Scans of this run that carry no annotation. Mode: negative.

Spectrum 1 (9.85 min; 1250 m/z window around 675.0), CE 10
96.97 <22>
99.93 <80>
112.99 <53>
116.93 <27>
130.97 <35>
146.97 <28>
168.99 <71>
174.96 <77>
183.02 <100>
184.01 <53>
218.99 <27>
248.09 <24>
297.16 <62>
304.92 <21>
311.18 <55>
325.19 <38>
368.99 <83>
519.16 <38>

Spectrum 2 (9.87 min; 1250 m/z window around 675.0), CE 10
96.97 <20>
99.93 <78>
112.99 <50>
116.93 <26>
130.97 <40>
138.95 <19>
146.97 <29>
168.99 <68>
174.96 <75>
183.02 <100>
184.01 <55>
218.99 <26>
248.09 <23>
297.16 <65>
311.18 <61>
325.19 <38>
368.99 <83>
519.17 <37>

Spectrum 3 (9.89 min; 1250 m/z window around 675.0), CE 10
96.97 <20>
99.93 <83>
112.99 <50>
116.93 <28>
130.97 <37>
146.97 <28>
168.99 <69>
174.96 <75>
183.02 <100>
184.01 <50>
218.99 <27>
248.09 <22>
297.16 <61>
304.92 <21>
311.18 <59>
325.19 <37>
368.99 <82>
519.17 <38>

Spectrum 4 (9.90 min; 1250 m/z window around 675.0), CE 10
96.97 <20>
99.93 <79>
112.99 <51>
116.93 <31>
130.97 <37>
146.97 <28>
169.00 <72>
174.96 <71>
183.02 <100>
184.01 <50>
218.99 <28>
248.09 <29>
297.16 <64>
304.92 <21>
311.18 <59>
325.19 <38>
368.99 <87>
519.16 <35>

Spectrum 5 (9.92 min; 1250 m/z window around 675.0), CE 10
96.97 <23>
99.93 <80>
112.99 <49>
116.93 <29>
130.97 <36>
146.97 <29>
168.99 <75>
174.96 <77>
183.02 <100>
184.01 <50>
218.99 <27>
248.09 <25>
297.16 <62>
304.92 <21>
311.18 <63>
325.19 <42>
368.99 <87>
519.16 <39>

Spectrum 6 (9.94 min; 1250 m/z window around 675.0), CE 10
96.97 <21>
99.93 <82>
112.99 <52>
116.93 <28>
130.97 <37>
146.97 <29>
168.99 <76>
174.96 <75>
183.02 <100>
184.01 <52>
218.99 <27>
248.09 <24>
297.16 <60>
304.92 <19>
311.18 <65>
325.19 <43>
368.99 <89>
519.16 <39>

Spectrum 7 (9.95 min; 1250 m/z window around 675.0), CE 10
96.97 <22>
99.93 <85>
100.93 <19>
112.99 <51>
116.93 <31>
130.97 <37>
146.97 <30>
168.99 <72>
174.96 <80>
183.02 <100>
184.01 <53>
218.99 <28>
248.09 <28>
297.16 <64>
311.18 <67>
325.19 <41>
368.99 <90>
519.16 <39>

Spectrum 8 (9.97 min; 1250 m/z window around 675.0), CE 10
96.96 <21>
99.93 <78>
112.99 <53>
116.93 <28>
130.97 <36>
146.97 <26>
169.00 <68>
174.96 <72>
183.02 <100>
184.01 <53>
218.99 <24>
248.09 <21>
297.16 <60>
304.92 <21>
311.18 <65>
325.19 <39>
368.99 <85>
519.16 <37>

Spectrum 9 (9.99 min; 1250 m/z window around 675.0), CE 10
96.97 <21>
99.93 <78>
112.99 <52>
116.93 <26>
130.97 <36>
146.97 <30>
169.00 <73>
174.96 <73>
183.02 <100>
184.01 <49>
218.99 <27>
248.09 <24>
297.16 <59>
304.92 <20>
311.18 <60>
325.19 <40>
368.99 <86>
519.17 <38>

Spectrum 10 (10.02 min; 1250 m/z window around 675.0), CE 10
96.97 <19>
99.93 <76>
112.99 <49>
116.93 <28>
130.97 <36>
146.97 <27>
168.99 <74>
174.96 <78>
183.02 <100>
184.01 <52>
218.99 <27>
248.09 <29>
297.16 <61>
304.92 <20>
311.18 <60>
325.19 <41>
368.99 <87>
519.16 <37>

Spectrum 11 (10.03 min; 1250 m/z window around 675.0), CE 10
79.96 <19>
99.93 <76>
112.99 <49>
116.93 <26>
130.97 <34>
146.97 <28>
168.99 <68>
174.96 <74>
183.02 <100>
184.01 <51>
218.99 <23>
248.09 <26>
297.16 <56>
311.18 <65>
325.19 <42>
368.99 <81>
443.18 <20>
519.16 <37>

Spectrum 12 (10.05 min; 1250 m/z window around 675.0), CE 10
79.96 <21>
99.93 <85>
112.99 <52>
116.93 <28>
130.97 <35>
146.97 <26>
168.99 <69>
174.96 <72>
183.02 <100>
184.01 <50>
218.99 <27>
248.09 <26>
297.16 <56>
311.18 <65>
325.19 <42>
368.99 <87>
397.24 <19>
519.16 <36>

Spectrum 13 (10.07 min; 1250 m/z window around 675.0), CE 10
96.97 <20>
99.93 <82>
112.99 <52>
116.93 <28>
130.97 <35>
146.97 <29>
168.99 <75>
174.96 <70>
183.02 <100>
184.01 <53>
218.99 <26>
248.09 <24>
297.16 <55>
304.92 <19>
311.18 <67>
325.19 <40>
368.99 <88>
519.16 <37>

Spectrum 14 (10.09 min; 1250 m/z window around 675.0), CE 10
96.96 <21>
99.93 <81>
112.99 <53>
116.93 <26>
130.97 <36>
146.97 <29>
168.99 <74>
174.96 <73>
183.02 <100>
184.01 <51>
218.99 <29>
248.09 <26>
297.16 <56>
311.18 <63>
325.19 <44>
368.99 <88>
397.24 <22>
519.16 <40>

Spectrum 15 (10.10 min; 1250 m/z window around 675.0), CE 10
96.97 <20>
99.93 <73>
112.99 <49>
116.93 <26>
130.97 <33>
146.97 <26>
168.99 <65>
174.96 <74>
183.02 <100>
184.01 <50>
218.99 <25>
248.09 <24>
297.16 <52>
304.92 <19>
311.18 <63>
325.19 <40>
368.99 <80>
519.16 <36>

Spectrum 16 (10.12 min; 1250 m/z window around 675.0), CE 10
96.97 <21>
99.93 <82>
112.99 <51>
116.93 <27>
130.97 <35>
146.97 <27>
168.99 <74>
174.96 <71>
183.02 <100>
184.01 <51>
218.99 <28>
248.09 <25>
297.16 <55>
311.18 <67>
325.19 <43>
368.99 <89>
397.24 <21>
519.16 <37>

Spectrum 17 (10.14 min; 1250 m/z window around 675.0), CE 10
96.97 <20>
99.93 <75>
112.99 <49>
116.93 <25>
130.97 <35>
146.97 <28>
169.00 <72>
174.96 <72>
183.02 <100>
184.01 <57>
218.99 <27>
248.09 <25>
297.16 <54>
311.18 <67>
325.19 <38>
368.99 <83>
397.24 <20>
519.16 <35>

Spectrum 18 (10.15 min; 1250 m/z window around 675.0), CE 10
99.93 <72>
112.99 <47>
116.93 <24>
130.97 <33>
146.97 <25>
168.99 <66>
174.96 <64>
183.02 <100>
184.01 <51>
218.99 <28>
248.09 <25>
297.16 <52>
304.92 <20>
311.18 <60>
325.19 <40>
368.99 <82>
397.24 <19>
519.17 <35>

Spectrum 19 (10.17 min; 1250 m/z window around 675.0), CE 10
99.93 <75>
112.99 <48>
116.93 <24>
130.97 <35>
146.97 <24>
168.99 <72>
174.96 <62>
183.02 <100>
184.01 <48>
218.99 <26>
248.09 <23>
297.16 <48>
304.92 <19>
311.18 <62>
325.19 <42>
368.99 <81>
397.24 <22>
519.16 <36>

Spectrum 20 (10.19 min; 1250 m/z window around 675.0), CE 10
99.93 <78>
112.99 <52>
116.93 <25>
130.97 <34>
146.97 <28>
169.00 <73>
174.96 <75>
183.02 <100>
184.01 <51>
218.99 <27>
248.09 <25>
297.16 <53>
304.92 <20>
311.18 <68>
325.20 <44>
368.99 <88>
397.24 <23>
519.16 <37>

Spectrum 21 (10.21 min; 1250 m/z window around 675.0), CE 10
96.97 <20>
99.93 <75>
112.99 <50>
116.93 <23>
130.97 <34>
146.97 <26>
168.99 <68>
174.96 <71>
183.02 <100>
184.01 <48>
218.99 <25>
248.09 <26>
297.16 <49>
311.18 <69>
325.19 <44>
368.99 <83>
397.24 <23>
519.16 <37>

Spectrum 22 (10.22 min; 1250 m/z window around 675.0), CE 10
96.97 <21>
99.93 <79>
112.99 <49>
116.93 <26>
130.97 <32>
146.97 <28>
168.99 <77>
174.96 <70>
183.02 <100>
184.01 <52>
218.99 <26>
248.09 <25>
297.16 <51>
311.18 <69>
325.19 <43>
368.99 <92>
397.24 <25>
519.16 <40>

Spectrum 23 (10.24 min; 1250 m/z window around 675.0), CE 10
96.97 <21>
99.93 <76>
112.99 <49>
116.93 <26>
130.97 <33>
146.97 <27>
168.99 <73>
174.96 <71>
183.02 <100>
184.01 <52>
218.99 <25>
248.09 <28>
297.16 <51>
311.18 <71>
325.19 <41>
368.99 <85>
397.24 <26>
519.16 <36>

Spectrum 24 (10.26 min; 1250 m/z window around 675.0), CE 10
96.96 <19>
99.93 <72>
112.99 <44>
116.93 <23>
130.97 <33>
146.97 <23>
169.00 <68>
174.96 <67>
183.02 <100>
184.01 <48>
218.99 <25>
248.09 <23>
297.16 <45>
311.18 <68>
325.19 <42>
368.99 <82>
397.24 <23>
519.16 <36>

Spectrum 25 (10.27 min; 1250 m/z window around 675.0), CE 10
96.97 <20>
99.93 <74>
112.99 <50>
116.93 <26>
130.97 <32>
146.97 <25>
169.00 <72>
174.96 <68>
183.02 <100>
184.01 <49>
218.99 <26>
248.09 <26>
297.16 <50>
311.18 <69>
325.19 <42>
368.99 <85>
397.24 <22>
519.16 <36>

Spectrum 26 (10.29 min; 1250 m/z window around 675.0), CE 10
96.97 <20>
99.93 <69>
112.99 <47>
116.93 <25>
130.97 <32>
146.97 <26>
168.99 <69>
174.96 <67>
183.02 <100>
184.01 <45>
218.99 <26>
248.09 <27>
297.16 <47>
311.18 <69>
325.19 <40>
368.99 <84>
397.24 <23>
519.17 <38>

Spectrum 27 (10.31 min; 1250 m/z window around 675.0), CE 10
96.97 <20>
99.93 <69>
112.99 <47>
116.93 <23>
130.97 <34>
146.97 <25>
168.99 <68>
174.96 <69>
183.02 <100>
184.01 <48>
218.99 <25>
248.09 <23>
297.16 <45>
311.18 <69>
325.19 <45>
368.99 <78>
397.24 <23>
519.17 <37>

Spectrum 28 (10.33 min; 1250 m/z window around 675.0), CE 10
96.97 <20>
99.93 <73>
112.99 <48>
116.93 <24>
130.97 <33>
146.97 <26>
169.00 <69>
174.96 <68>
183.02 <100>
184.01 <51>
218.99 <24>
248.09 <27>
297.16 <44>
311.18 <68>
325.19 <42>
368.99 <83>
397.24 <27>
519.16 <39>

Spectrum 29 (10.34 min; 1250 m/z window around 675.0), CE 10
96.96 <19>
99.93 <71>
112.99 <46>
116.93 <25>
130.97 <34>
146.97 <24>
168.99 <69>
174.96 <67>
183.02 <100>
184.01 <46>
218.99 <26>
248.09 <24>
297.16 <49>
311.18 <68>
325.19 <41>
368.99 <84>
397.24 <26>
519.16 <35>

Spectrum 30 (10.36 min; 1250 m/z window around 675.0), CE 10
96.97 <22>
99.93 <76>
112.99 <50>
116.93 <24>
130.97 <34>
146.97 <24>
169.00 <75>
174.96 <68>
183.02 <100>
184.01 <50>
218.99 <28>
248.09 <27>
297.16 <45>
311.18 <70>
325.19 <46>
368.99 <89>
397.24 <26>
519.16 <37>

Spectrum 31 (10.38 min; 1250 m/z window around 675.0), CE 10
96.97 <18>
99.93 <72>
112.99 <45>
116.93 <24>
130.97 <33>
146.97 <26>
169.00 <75>
174.96 <69>
183.02 <100>
184.01 <51>
218.99 <24>
248.09 <24>
297.16 <48>
311.18 <73>
325.19 <45>
368.99 <89>
397.24 <27>
519.16 <38>

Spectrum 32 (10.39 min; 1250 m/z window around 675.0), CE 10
96.97 <20>
99.93 <70>
112.99 <46>
116.93 <23>
130.97 <31>
146.97 <23>
169.00 <70>
174.96 <65>
183.02 <100>
184.01 <45>
218.99 <27>
248.09 <25>
297.16 <43>
311.18 <67>
325.19 <44>
368.99 <86>
397.24 <28>
519.17 <36>

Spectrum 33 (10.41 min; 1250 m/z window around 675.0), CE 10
96.97 <19>
99.93 <75>
112.99 <51>
116.93 <28>
130.97 <34>
146.97 <25>
169.00 <75>
174.96 <67>
183.02 <100>
184.01 <52>
218.99 <25>
248.09 <26>
297.16 <46>
311.18 <75>
325.19 <45>
368.99 <86>
397.24 <28>
519.17 <39>

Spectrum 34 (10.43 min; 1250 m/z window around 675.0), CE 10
96.97 <19>
99.93 <71>
112.99 <46>
116.93 <23>
130.97 <33>
146.97 <27>
169.00 <74>
174.96 <67>
183.02 <100>
184.01 <43>
218.99 <24>
248.09 <22>
297.16 <39>
311.18 <71>
325.19 <43>
368.99 <83>
397.24 <28>
519.16 <38>

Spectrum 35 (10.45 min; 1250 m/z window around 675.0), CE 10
99.93 <72>
112.99 <45>
116.93 <23>
130.97 <30>
146.97 <26>
169.00 <65>
174.96 <59>
183.02 <100>
184.01 <46>
218.99 <24>
248.09 <20>
297.16 <41>
304.92 <18>
311.18 <68>
325.19 <43>
368.99 <80>
397.24 <27>
519.16 <35>

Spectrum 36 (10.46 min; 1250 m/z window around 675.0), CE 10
96.97 <21>
99.93 <70>
112.99 <50>
116.93 <24>
130.97 <31>
146.97 <27>
168.99 <71>
174.96 <68>
183.02 <100>
184.01 <48>
218.99 <24>
248.09 <26>
297.16 <43>
311.18 <75>
325.19 <49>
368.99 <83>
397.24 <29>
519.17 <36>

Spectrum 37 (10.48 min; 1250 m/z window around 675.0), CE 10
99.93 <65>
112.99 <45>
116.93 <23>
130.97 <31>
146.97 <23>
169.00 <67>
174.96 <64>
183.02 <100>
184.01 <50>
209.16 <22>
218.99 <25>
248.09 <26>
297.16 <41>
311.18 <75>
325.19 <46>
368.99 <84>
397.24 <28>
519.16 <35>

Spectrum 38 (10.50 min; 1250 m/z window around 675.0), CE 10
99.93 <74>
112.99 <47>
116.93 <26>
130.97 <31>
146.97 <24>
169.00 <72>
174.96 <70>
183.02 <100>
184.01 <51>
209.16 <64>
218.99 <29>
248.09 <25>
297.16 <43>
311.18 <76>
325.19 <49>
368.99 <88>
397.24 <31>
519.17 <39>

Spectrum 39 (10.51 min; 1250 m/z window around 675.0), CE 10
99.93 <73>
112.99 <46>
116.93 <27>
130.97 <30>
146.97 <26>
169.00 <73>
174.96 <69>
183.02 <100>
184.01 <50>
209.16 <82>
248.09 <26>
297.16 <42>
311.18 <74>
321.14 <29>
325.19 <48>
368.99 <89>
397.24 <32>
519.17 <39>

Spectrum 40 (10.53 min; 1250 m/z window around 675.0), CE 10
99.93 <68>
112.99 <45>
116.93 <22>
130.97 <31>
146.97 <24>
168.99 <70>
174.96 <64>
183.02 <100>
184.01 <47>
209.16 <48>
218.99 <25>
248.09 <23>
297.16 <40>
311.18 <72>
325.19 <43>
368.99 <88>
397.24 <31>
519.16 <37>

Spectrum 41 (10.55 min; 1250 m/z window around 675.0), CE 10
96.97 <23>
99.93 <73>
112.99 <49>
116.93 <22>
130.97 <34>
146.97 <23>
169.00 <76>
174.96 <69>
183.02 <100>
184.01 <53>
218.99 <28>
248.09 <26>
297.16 <42>
311.18 <79>
325.19 <52>
368.99 <91>
397.24 <33>
519.17 <41>

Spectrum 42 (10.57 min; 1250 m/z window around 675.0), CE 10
99.93 <74>
112.99 <46>
116.93 <24>
130.97 <31>
146.97 <23>
149.07 <31>
169.00 <73>
174.96 <65>
183.02 <100>
184.01 <50>
218.99 <28>
248.09 <27>
297.16 <42>
311.18 <77>
325.19 <49>
368.99 <91>
397.24 <35>
519.16 <38>

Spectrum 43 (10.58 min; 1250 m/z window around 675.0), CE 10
99.93 <71>
112.99 <48>
116.93 <24>
130.97 <30>
146.97 <27>
149.07 <33>
169.00 <77>
174.96 <66>
183.02 <100>
184.01 <49>
218.99 <26>
248.09 <25>
297.16 <42>
311.18 <79>
325.19 <47>
368.99 <90>
397.24 <33>
519.16 <39>

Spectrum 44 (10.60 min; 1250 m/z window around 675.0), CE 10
96.97 <22>
99.93 <70>
112.99 <50>
116.93 <22>
130.97 <31>
146.97 <22>
168.99 <73>
174.96 <65>
183.02 <100>
184.01 <52>
218.99 <27>
248.09 <24>
297.16 <41>
311.18 <75>
325.19 <48>
368.99 <86>
397.24 <34>
519.17 <36>

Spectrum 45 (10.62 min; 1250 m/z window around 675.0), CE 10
96.97 <19>
99.93 <64>
112.99 <43>
116.93 <22>
130.97 <29>
146.97 <24>
169.00 <67>
174.96 <62>
183.02 <100>
184.01 <46>
218.99 <24>
248.09 <22>
297.16 <36>
311.18 <69>
325.19 <42>
368.99 <83>
397.24 <31>
519.16 <33>

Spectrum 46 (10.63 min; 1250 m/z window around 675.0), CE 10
96.97 <21>
99.93 <66>
112.99 <49>
116.93 <20>
130.97 <30>
146.97 <22>
169.00 <68>
174.96 <60>
183.02 <100>
184.01 <51>
218.99 <27>
248.09 <26>
297.16 <39>
311.18 <76>
325.19 <45>
368.99 <87>
397.24 <34>
519.16 <36>

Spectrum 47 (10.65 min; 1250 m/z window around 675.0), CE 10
96.96 <22>
99.93 <66>
112.99 <45>
116.93 <20>
130.97 <32>
146.97 <24>
168.99 <73>
174.96 <67>
183.02 <100>
184.01 <49>
218.99 <25>
248.09 <22>
297.16 <38>
311.18 <78>
325.19 <48>
368.99 <89>
397.24 <37>
519.16 <36>

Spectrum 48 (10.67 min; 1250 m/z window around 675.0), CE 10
96.97 <18>
99.93 <70>
112.99 <46>
116.93 <23>
130.97 <30>
146.97 <23>
168.99 <75>
174.96 <63>
183.02 <100>
184.01 <52>
218.99 <26>
248.09 <24>
297.16 <40>
311.18 <77>
325.19 <47>
368.99 <88>
397.24 <34>
519.16 <34>

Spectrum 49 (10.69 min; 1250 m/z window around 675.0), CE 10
96.97 <21>
99.93 <68>
112.99 <44>
116.93 <21>
130.97 <29>
146.97 <24>
168.99 <73>
174.96 <61>
183.02 <100>
184.01 <47>
218.99 <24>
248.09 <25>
297.16 <38>
311.18 <71>
325.19 <45>
368.99 <87>
397.24 <35>
519.16 <36>

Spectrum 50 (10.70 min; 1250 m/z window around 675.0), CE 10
96.97 <21>
99.93 <69>
112.99 <50>
116.93 <21>
130.97 <31>
146.97 <22>
169.00 <72>
174.96 <63>
183.02 <100>
184.01 <48>
218.99 <27>
248.09 <23>
297.16 <38>
311.18 <78>
325.19 <48>
368.99 <89>
397.24 <40>
519.16 <38>

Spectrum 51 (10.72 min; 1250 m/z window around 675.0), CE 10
96.97 <19>
99.93 <60>
112.99 <43>
116.93 <19>
130.97 <29>
146.97 <20>
169.00 <71>
174.96 <60>
183.02 <100>
184.01 <45>
218.99 <24>
248.09 <22>
297.16 <35>
311.18 <74>
325.19 <47>
368.99 <83>
397.24 <35>
519.16 <35>

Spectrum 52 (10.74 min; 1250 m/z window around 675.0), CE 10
96.97 <20>
99.93 <68>
112.99 <45>
116.93 <22>
130.97 <32>
146.97 <24>
169.00 <69>
174.96 <62>
183.02 <100>
184.01 <46>
218.99 <24>
248.09 <23>
297.16 <37>
311.18 <79>
325.19 <46>
368.99 <87>
397.24 <40>
519.16 <36>

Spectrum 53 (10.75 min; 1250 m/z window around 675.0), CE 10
96.97 <22>
99.93 <66>
112.99 <45>
116.93 <21>
130.97 <29>
146.97 <21>
168.99 <66>
174.96 <64>
183.02 <100>
184.01 <47>
218.99 <23>
248.09 <23>
297.16 <37>
311.18 <79>
325.19 <48>
368.99 <85>
397.24 <35>
519.16 <35>

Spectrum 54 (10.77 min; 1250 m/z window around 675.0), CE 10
96.97 <22>
99.93 <67>
112.99 <48>
116.93 <20>
130.97 <30>
146.97 <21>
168.99 <72>
174.96 <60>
183.02 <100>
184.01 <47>
218.99 <24>
248.09 <24>
297.16 <38>
311.18 <78>
325.19 <48>
368.99 <87>
397.24 <40>
519.17 <36>

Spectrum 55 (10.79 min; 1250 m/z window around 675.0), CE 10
96.96 <20>
99.93 <66>
112.99 <47>
116.93 <22>
130.97 <29>
146.97 <22>
168.99 <71>
174.96 <63>
183.02 <100>
184.01 <46>
218.99 <26>
248.09 <23>
297.16 <38>
311.18 <80>
325.19 <49>
368.99 <87>
397.24 <39>
519.16 <37>

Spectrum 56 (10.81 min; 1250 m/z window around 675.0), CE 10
96.97 <18>
99.93 <65>
112.99 <44>
116.93 <21>
130.97 <29>
146.97 <22>
168.99 <71>
174.96 <60>
183.02 <100>
184.01 <45>
218.99 <26>
248.09 <20>
297.16 <37>
311.18 <73>
325.19 <48>
368.99 <85>
397.24 <40>
519.16 <34>

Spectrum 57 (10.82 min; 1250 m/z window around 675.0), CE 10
96.97 <19>
99.93 <62>
112.99 <45>
116.93 <22>
130.97 <29>
146.97 <21>
169.00 <71>
174.96 <62>
183.02 <100>
184.01 <42>
218.99 <25>
248.09 <23>
297.16 <35>
311.18 <78>
325.19 <47>
368.99 <84>
397.24 <40>
519.16 <36>

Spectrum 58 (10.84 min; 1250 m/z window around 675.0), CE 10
96.97 <20>
99.93 <62>
112.99 <46>
116.93 <21>
130.97 <28>
146.97 <23>
169.00 <74>
174.96 <62>
183.02 <100>
184.01 <46>
218.99 <26>
248.09 <23>
297.16 <37>
311.18 <78>
325.19 <47>
368.99 <87>
397.24 <40>
519.17 <36>

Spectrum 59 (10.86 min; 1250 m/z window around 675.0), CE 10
99.93 <62>
112.99 <48>
116.93 <20>
130.97 <30>
146.97 <21>
149.07 <21>
169.00 <72>
174.96 <62>
183.02 <100>
184.01 <46>
218.99 <25>
248.09 <23>
297.16 <35>
311.18 <80>
325.19 <47>
368.99 <91>
397.24 <37>
519.17 <37>

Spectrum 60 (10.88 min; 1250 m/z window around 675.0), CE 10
96.97 <21>
99.93 <67>
112.99 <46>
116.93 <23>
130.97 <31>
146.97 <21>
168.99 <70>
174.96 <65>
183.02 <100>
184.01 <45>
218.99 <26>
248.09 <23>
297.16 <35>
311.18 <81>
325.19 <47>
368.99 <86>
397.24 <42>
519.17 <37>

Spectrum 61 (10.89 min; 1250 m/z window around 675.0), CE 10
96.97 <20>
99.93 <62>
112.99 <42>
116.93 <20>
130.97 <27>
146.97 <22>
168.99 <69>
174.96 <62>
183.02 <100>
184.01 <47>
218.99 <23>
248.09 <22>
297.16 <33>
311.18 <82>
325.19 <47>
368.99 <85>
397.24 <37>
519.16 <36>

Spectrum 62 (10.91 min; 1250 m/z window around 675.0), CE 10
96.96 <21>
99.93 <60>
112.99 <42>
116.93 <21>
130.97 <29>
146.97 <20>
168.99 <70>
174.96 <58>
183.02 <100>
184.01 <46>
218.99 <26>
248.09 <23>
297.16 <34>
311.18 <80>
325.19 <50>
368.99 <84>
397.24 <41>
519.17 <35>

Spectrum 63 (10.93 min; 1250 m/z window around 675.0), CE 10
96.97 <19>
99.93 <62>
112.99 <40>
116.93 <19>
130.97 <26>
146.97 <19>
169.00 <69>
174.96 <57>
183.02 <100>
184.01 <44>
218.99 <22>
248.09 <22>
297.16 <32>
311.18 <78>
325.19 <47>
368.99 <79>
397.24 <41>
519.16 <33>

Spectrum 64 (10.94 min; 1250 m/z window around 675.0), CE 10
96.97 <20>
99.93 <55>
112.99 <42>
116.93 <20>
130.97 <27>
146.97 <20>
169.00 <67>
174.96 <59>
183.02 <100>
184.01 <41>
218.99 <24>
248.09 <21>
297.16 <34>
311.18 <75>
325.19 <46>
368.99 <81>
397.24 <37>
519.16 <31>

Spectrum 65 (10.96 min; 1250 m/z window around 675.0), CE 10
96.97 <20>
99.93 <58>
112.99 <44>
116.93 <19>
130.97 <28>
146.97 <22>
168.99 <71>
174.96 <60>
183.02 <100>
184.01 <48>
218.99 <27>
248.09 <21>
297.16 <35>
311.18 <83>
325.19 <48>
368.99 <86>
397.24 <42>
519.16 <35>

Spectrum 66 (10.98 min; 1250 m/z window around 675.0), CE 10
96.97 <19>
99.93 <60>
112.99 <43>
116.93 <20>
130.97 <25>
146.97 <21>
169.00 <71>
174.96 <58>
183.02 <100>
184.01 <44>
218.99 <25>
248.09 <22>
297.16 <35>
311.18 <79>
325.19 <44>
368.99 <84>
397.24 <39>
519.16 <33>

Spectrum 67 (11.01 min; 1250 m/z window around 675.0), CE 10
96.97 <21>
99.93 <62>
112.99 <46>
116.93 <22>
130.97 <29>
146.97 <22>
169.00 <77>
174.96 <67>
183.02 <100>
184.01 <47>
218.99 <26>
248.09 <25>
297.16 <37>
311.18 <90>
325.19 <51>
368.99 <99>
397.24 <41>
519.16 <37>

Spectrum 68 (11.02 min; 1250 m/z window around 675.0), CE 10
96.97 <19>
99.93 <60>
112.99 <43>
116.93 <19>
130.97 <28>
146.97 <20>
169.00 <68>
174.96 <56>
183.02 <100>
184.01 <41>
218.99 <25>
248.09 <23>
297.16 <32>
311.18 <78>
325.19 <48>
368.99 <81>
397.24 <41>
519.16 <33>

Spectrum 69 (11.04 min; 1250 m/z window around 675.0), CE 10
96.97 <23>
99.93 <59>
112.99 <43>
116.93 <20>
130.97 <28>
146.97 <20>
169.00 <70>
174.96 <58>
183.02 <100>
184.01 <45>
218.99 <25>
248.09 <22>
297.16 <33>
311.18 <79>
325.19 <47>
368.99 <86>
397.24 <39>
519.17 <33>

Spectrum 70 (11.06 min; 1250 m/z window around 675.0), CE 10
96.97 <25>
99.93 <59>
112.99 <44>
116.93 <19>
130.97 <27>
146.97 <21>
169.00 <72>
174.96 <58>
183.02 <100>
184.01 <46>
218.99 <24>
248.09 <24>
297.16 <34>
311.18 <82>
325.19 <50>
368.99 <87>
397.24 <41>
519.16 <36>

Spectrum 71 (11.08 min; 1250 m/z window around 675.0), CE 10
96.97 <28>
99.93 <62>
112.99 <44>
116.93 <18>
130.97 <27>
146.97 <22>
169.00 <71>
174.96 <58>
183.02 <100>
184.01 <46>
218.99 <26>
248.09 <22>
297.16 <33>
311.18 <81>
325.19 <50>
368.99 <82>
397.24 <42>
519.16 <34>

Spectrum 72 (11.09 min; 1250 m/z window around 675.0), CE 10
96.97 <31>
99.93 <59>
112.99 <44>
130.97 <27>
146.97 <22>
169.00 <69>
174.96 <60>
183.02 <100>
184.01 <44>
218.99 <25>
248.09 <20>
279.14 <21>
297.16 <34>
311.18 <82>
325.19 <48>
368.99 <83>
397.24 <39>
519.17 <33>

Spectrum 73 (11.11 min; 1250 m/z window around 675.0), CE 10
96.97 <36>
99.93 <55>
112.99 <41>
130.97 <28>
146.97 <19>
169.00 <67>
174.96 <60>
183.02 <100>
184.01 <45>
218.99 <24>
248.09 <22>
279.14 <31>
297.16 <33>
311.18 <83>
325.19 <51>
368.99 <81>
397.24 <39>
519.17 <35>

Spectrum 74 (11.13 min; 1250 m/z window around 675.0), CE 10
96.97 <39>
99.93 <57>
112.99 <41>
116.93 <19>
130.97 <26>
169.00 <69>
174.96 <57>
183.02 <100>
184.01 <44>
218.99 <23>
248.09 <21>
279.14 <40>
297.16 <33>
311.18 <83>
325.19 <49>
368.99 <86>
397.24 <38>
519.16 <32>

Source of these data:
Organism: Homo sapiens
MS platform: Waters Xevo-G2-S
Sample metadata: genotype: untransduced (no CAR); clinical group: healthy donor; material: T cells; medium: TexMACS with IL-7, IL-15 and 3% human serum; extract: 80% methanol; treatment: Untreated
Dataset: Metabolomic analysis of CAR T-cells and untransduced T-cells from healthy donor
Accession: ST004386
